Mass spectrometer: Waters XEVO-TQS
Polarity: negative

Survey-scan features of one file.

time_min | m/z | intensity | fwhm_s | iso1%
1.78 | 337.380 | 3.5e6 | 61 | -
1.78 | 180.151 | 3.0e6 | 18 | -
1.82 | 311.838 | 3.0e6 | 74 | -
1.82 | 340.325 | 2.6e6 | 97 | -
1.86 | 179.831 | 3.4e6 | 32 | -
1.86 | 221.316 | 3.0e6 | 63 | -
1.86 | 215.234 | 2.4e6 | 55 | -
1.95 | 180.087 | 2.8e6 | 21 | -
1.95 | 339.877 | 2.2e6 | 37 | -
2.00 | 340.261 | 3.0e6 | 29 | -
2.00 | 206.271 | 2.2e6 | 24 | -
2.04 | 479.171 | 3.1e6 | 55 | -
2.04 | 200.573 | 2.4e6 | 37 | -
2.08 | 127.909 | 3.4e6 | 121 | -
2.08 | 451.518 | 2.7e6 | 82 | -
2.13 | 127.845 | 3.3e6 | 74 | -
2.17 | 312.478 | 4.3e6 | 32 | -
2.17 | 451.390 | 3.6e6 | 18 | -
2.17 | 207.488 | 2.5e6 | 26 | -
2.21 | 479.107 | 3.5e6 | 103 | -
2.21 | 337.188 | 2.7e6 | 29 | -
2.21 | 336.868 | 2.4e6 | 108 | -
2.26 | 221.956 | 4.2e6 | 69 | -
2.26 | 337.252 | 3.0e6 | 61 | -
2.26 | 223.172 | 2.3e6 | 26 | -
2.30 | 147.115 | 4.0e6 | 34 | -
2.30 | 298.458 | 2.2e6 | 24 | -
2.35 | 146.795 | 6.0e6 | 21 | -
2.35 | 146.475 | 5.1e6 | 32 | -
2.35 | 147.051 | 4.2e6 | 26 | -
2.35 | 225.733 | 3.2e6 | 42 | -
2.35 | 147.244 | 2.9e6 | 24 | -
2.35 | 312.990 | 2.6e6 | 208 | -
2.35 | 146.411 | 2.6e6 | 18 | -
2.35 | 208.064 | 2.3e6 | 29 | -
2.39 | 365.099 | 4.1e6 | 21 | -
2.39 | 127.588 | 3.1e6 | 148 | -
2.43 | 213.249 | 3.3e6 | 37 | -
2.43 | 127.717 | 3.0e6 | 166 | -
2.43 | 298.586 | 2.8e6 | 32 | -
